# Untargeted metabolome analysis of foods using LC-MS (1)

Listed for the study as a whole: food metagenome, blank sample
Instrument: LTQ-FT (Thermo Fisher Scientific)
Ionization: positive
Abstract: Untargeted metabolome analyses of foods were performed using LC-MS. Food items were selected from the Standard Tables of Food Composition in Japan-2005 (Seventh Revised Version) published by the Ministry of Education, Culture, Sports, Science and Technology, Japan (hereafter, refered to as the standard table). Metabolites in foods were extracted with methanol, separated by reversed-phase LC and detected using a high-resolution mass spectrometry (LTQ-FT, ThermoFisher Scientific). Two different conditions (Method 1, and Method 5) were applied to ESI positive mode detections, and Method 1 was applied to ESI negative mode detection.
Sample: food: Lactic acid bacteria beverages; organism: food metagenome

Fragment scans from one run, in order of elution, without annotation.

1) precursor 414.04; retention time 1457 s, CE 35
Mass;norm. int. %
201.1933;3
235.1325;2
238.1395;2
286.8970;1
293.9957;19
301.0498;4
306.1614;2
316.3521;2
317.1466;4
324.1271;100
348.0717;1
353.8980;6
360.2901;1
365.0733;9
366.0601;7
367.3262;2
368.1081;4
371.2935;2
377.9350;6
384.1781;2
395.4823;12
396.1913;52
402.7323;3
404.6645;18
405.3537;7

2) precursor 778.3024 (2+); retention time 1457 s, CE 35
Mass;norm. int. %
240.1998;3
532.3681;3
542.3980;5
543.4611;3
561.3493;3
615.4829;4
624.3768;14
630.9741;5
639.4481;6
647.7183;5
648.5049;10
655.4442;18
661.6953;11
670.4351;31
679.5274;15
688.3614;100
690.0098;4
697.3316;55
698.1537;4
710.3636;4
720.4799;13
721.0953;3
727.4886;5
729.4902;18
742.2156;3
750.1435;4
760.6945;10
765.1432;5
967.4941;3
991.7188;4
1024.3607;5
1229.3534;6
1263.8174;5
1281.5565;8
1391.4792;5
1409.4847;9

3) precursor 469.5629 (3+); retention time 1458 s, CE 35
Mass;norm. int. %
144.8300;2
387.6728;5
391.7940;5
397.8621;3
403.6994;11
409.8208;56
410.8716;2
415.7029;20
422.9182;2
436.1569;1
441.7163;4
447.9955;2
451.5669;23
452.2984;5
453.2982;2
456.0713;1
457.6918;95
458.6848;2
459.7946;5
460.3994;8
461.3415;2
489.5501;2
524.1937;2
541.7254;4
553.8836;2
563.1667;3
571.9106;4
580.8696;15
581.5911;3
587.0086;8
595.9915;24
605.0264;54
613.9075;76
614.5436;7
623.0898;100
734.4977;3

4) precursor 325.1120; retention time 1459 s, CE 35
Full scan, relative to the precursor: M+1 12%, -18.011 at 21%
Mass;norm. int. %
212.0966;4
253.1700;1
258.8239;1
268.1540;100
269.1625;23
271.0334;2
288.9657;9
306.9118;4

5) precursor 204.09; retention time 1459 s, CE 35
Mass;norm. int. %
60.0380;2
83.9253;5
84.9176;3
95.9856;15
96.9175;1
108.0470;1
113.9283;53
125.9178;41
127.0090;8
138.0537;24
142.0300;1
143.9340;60
144.9776;13
149.9481;7
156.0185;22
162.1001;5
163.0105;6
167.9422;100
173.8894;4
175.9431;1
181.0737;1
186.0942;63
187.1105;6

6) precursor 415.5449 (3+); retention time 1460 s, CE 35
Mass;norm. int. %
126.8376;1
144.9821;3
162.8866;1
247.0000;3
315.8298;1
325.2569;4
333.7198;8
343.5675;1
349.8293;2
355.6557;42
356.6830;2
361.6335;16
375.5985;2
391.9960;3
397.0673;4
398.0287;3
403.6922;28
405.6900;3
406.7002;2
460.9831;3
485.0529;1
490.8131;1
499.9731;18
514.9531;30
523.9460;32
532.9582;65
541.9521;100

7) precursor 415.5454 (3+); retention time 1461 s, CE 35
Mass;norm. int. %
126.8782;1
144.9379;2
247.1011;1
324.8944;2
333.7563;6
343.6360;3
344.2907;1
349.6654;5
355.6648;54
356.6420;2
361.6157;15
369.7762;2
387.6848;2
391.8304;3
396.9608;2
397.8101;5
403.6626;25
461.0339;3
465.4417;1
489.4785;3
491.1848;4
499.9828;17
514.9624;39
523.9014;36
532.9393;73
541.9024;100
542.5280;13
564.7092;1

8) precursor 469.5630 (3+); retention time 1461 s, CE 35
Mass;norm. int. %
144.9109;2
381.8382;1
387.7390;6
391.7351;3
397.6534;8
403.7667;22
409.6611;71
410.3707;1
415.6538;25
423.6980;4
445.9966;2
451.6368;12
452.3722;5
457.7377;100
459.3355;3
460.5315;8
462.7003;1
472.7894;2
489.3721;2
528.3742;1
539.1790;1
541.9851;2
547.8292;1
554.2454;2
562.9068;1
568.9193;3
572.0162;3
577.8563;4
580.8530;15
586.9789;9
596.0748;26
604.9869;43
614.0529;93
623.0469;100
716.4191;1
734.4153;2

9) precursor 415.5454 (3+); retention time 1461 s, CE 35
Mass;norm. int. %
144.9003;3
333.7734;6
343.6448;1
349.7904;6
355.7673;54
356.5119;3
357.4823;1
361.7210;21
362.3691;1
369.6618;2
375.8486;1
376.8611;1
380.1524;1
391.9001;2
397.4696;3
403.7732;23
461.0183;4
490.9853;4
500.0460;27
515.0972;34
524.0341;34
533.0894;84
541.9998;100
543.0222;4

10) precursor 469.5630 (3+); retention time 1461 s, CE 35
Mass;norm. int. %
144.7621;2
387.6886;7
397.8315;5
403.7299;22
404.4120;2
409.7695;67
410.5992;2
415.7761;28
434.0893;2
435.9251;2
441.9760;2
445.9019;2
451.4816;5
452.2641;12
454.7918;1
457.8114;99
458.6393;5
459.5565;3
460.4356;7
489.4512;2
496.7465;1
541.8254;5
542.8887;2
554.3890;1
563.3919;2
572.0268;4
578.0655;3
580.8720;10
581.5323;5
587.0395;7
596.0854;27
605.0455;41
614.0876;96
615.1328;2
623.0800;100
624.0247;3

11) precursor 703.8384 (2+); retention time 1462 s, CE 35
Mass;norm. int. %
501.1810;2
515.2150;5
524.3229;1
533.0212;7
538.9618;8
541.8718;4
545.6258;3
553.8500;3
559.9859;1
562.7706;2
568.8937;12
569.5663;4
571.8999;13
578.2415;8
580.9180;15
581.5640;3
586.9127;30
587.5533;6
595.9067;37
596.5451;4
604.8937;9
614.4350;4
644.2032;6
646.9077;1
649.9342;2
652.9803;9
658.7573;2
662.1018;13
667.8973;17
668.5677;4
676.9088;24
677.6130;5
685.9993;100
695.2614;1
788.5755;2

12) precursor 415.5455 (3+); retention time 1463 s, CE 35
Mass;norm. int. %
126.7880;1
144.8579;2
247.0084;1
333.6895;5
343.9180;3
349.6190;2
355.6835;40
361.6333;14
362.3021;1
369.6391;2
376.9397;1
391.8871;1
397.3237;3
398.2041;1
403.7380;23
460.8711;3
465.3832;2
491.1032;4
500.0557;16
506.1640;1
514.9951;33
523.9865;30
533.0286;70
541.9420;100
573.7081;1
